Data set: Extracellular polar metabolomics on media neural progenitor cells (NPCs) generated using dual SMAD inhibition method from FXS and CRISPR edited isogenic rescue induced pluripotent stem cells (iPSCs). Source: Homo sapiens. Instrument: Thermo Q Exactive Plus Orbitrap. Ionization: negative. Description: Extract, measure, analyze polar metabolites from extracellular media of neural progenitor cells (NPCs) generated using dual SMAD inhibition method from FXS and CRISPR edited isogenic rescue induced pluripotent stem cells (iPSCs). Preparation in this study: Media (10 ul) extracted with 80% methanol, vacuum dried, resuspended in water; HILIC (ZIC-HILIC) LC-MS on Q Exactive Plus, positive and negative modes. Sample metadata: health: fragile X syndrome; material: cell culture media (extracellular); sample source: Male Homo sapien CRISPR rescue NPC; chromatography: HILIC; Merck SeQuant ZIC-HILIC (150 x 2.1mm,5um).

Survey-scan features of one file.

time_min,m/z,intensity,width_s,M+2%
2.51,106.048,7.1e4,7,-
2.51,220.083,7.0e4,7,-
2.51,139.061,6.8e4,6,-
2.51,189.041,6.8e4,6,-
2.51,128.071,6.3e4,7,-
2.51,250.948,5.7e4,4,-
2.51,113.059,5.7e4,7,-
2.52,266.089,1.1e5,16,-
2.53,324.798,2.2e5,7,-
2.53,334.862,1.7e5,11,-
2.53,118.861,1.4e5,13,-
2.53,118.890,9.9e4,10,-
2.53,93.044,7.7e4,7,-
2.53,207.088,7.4e4,6,-
2.53,80.010,7.1e4,10,-
2.53,328.925,6.6e4,21,-
2.53,119.043,6.4e4,9,-
2.56,121.028,1.7e5,10,-
2.56,118.910,1.3e5,9,-
2.56,164.071,8.8e4,13,-
2.56,237.992,8.3e4,6,-
2.56,174.961,7.2e4,7,-
2.56,139.039,7.1e4,26,-
2.58,152.082,6.0e4,10,-
2.61,80.915,1.3e5,11,-
2.61,78.917,1.2e5,11,-
2.61,79.956,1.1e5,10,-
2.61,155.045,7.8e4,6,-
2.61,226.084,5.7e4,4,-
2.63,165.066,8.6e4,40,-
2.63,196.010,7.9e4,7,-
2.63,200.002,6.1e4,6,-
2.65,74.990,3.0e5,14,-
2.65,140.950,1.2e5,11,-
2.65,165.978,1.2e5,10,-
2.65,150.001,1.1e5,13,-
2.65,154.086,8.4e4,43,-
2.65,170.081,7.1e4,7,-
2.68,201.077,3.2e5,136,-
2.68,162.078,2.4e5,32,-
2.68,239.105,1.8e5,34,-
2.68,140.045,1.8e5,16,-
2.68,97.003,1.5e5,6,-
2.68,100.998,1.4e5,14,-
2.68,217.073,1.4e5,22,-
2.68,124.990,1.3e5,9,-
2.68,84.019,1.3e5,4,-
2.68,168.041,1.2e5,9,-
2.68,144.019,1.1e5,19,-
2.68,187.073,1.1e5,27,-
2.68,220.083,1.0e5,5,-
2.68,186.041,1.0e5,17,-
2.68,119.043,1.0e5,20,-
2.68,147.055,1.0e5,34,-
2.68,197.082,1.0e5,32,-
2.68,154.061,9.7e4,26,-
2.68,192.077,9.6e4,10,-
2.68,164.057,9.5e4,10,-
2.68,135.038,9.3e4,11,-
2.68,126.055,9.0e4,37,-
2.68,160.070,8.4e4,13,-
2.68,162.959,8.1e4,26,-
2.68,153.066,8.0e4,10,-
2.68,142.947,8.0e4,13,-
2.68,105.018,7.7e4,9,-
2.68,167.045,7.0e4,7,-
2.68,187.081,6.8e4,20,-
2.68,139.014,6.7e4,10,-
2.68,221.067,6.7e4,6,-
2.68,214.109,6.3e4,14,-
2.68,184.991,5.7e4,7,-
2.70,371.060,4.7e5,13,4
2.70,158.054,1.1e5,30,-
2.70,127.039,1.0e5,40,-
2.70,258.921,7.6e4,6,-
2.70,168.049,7.6e4,43,-
2.72,181.991,5.9e5,11,-
2.72,174.041,7.8e4,7,-
2.75,195.905,1.6e5,32,-
2.75,117.045,1.1e5,24,-
2.75,190.061,9.0e4,26,-
2.75,155.045,8.2e4,10,-
2.75,219.088,7.6e4,16,-
2.75,220.101,6.8e4,7,-
2.77,234.921,1.1e5,36,-
2.77,152.034,9.2e4,14,-
2.77,180.041,8.5e4,16,-
2.77,215.068,7.5e4,10,-
2.80,137.939,1.4e5,163,-
2.80,172.051,1.0e5,24,-
2.80,189.041,8.7e4,20,-
2.80,144.066,8.0e4,27,-
2.80,215.057,7.4e4,19,-
2.80,73.016,6.6e4,12,-
2.82,212.057,1.0e5,37,-
2.82,122.054,8.9e4,13,-
2.82,109.028,8.7e4,43,-
2.82,149.082,7.9e4,19,-
2.82,220.083,7.8e4,3,-
2.82,206.068,6.5e4,7,-
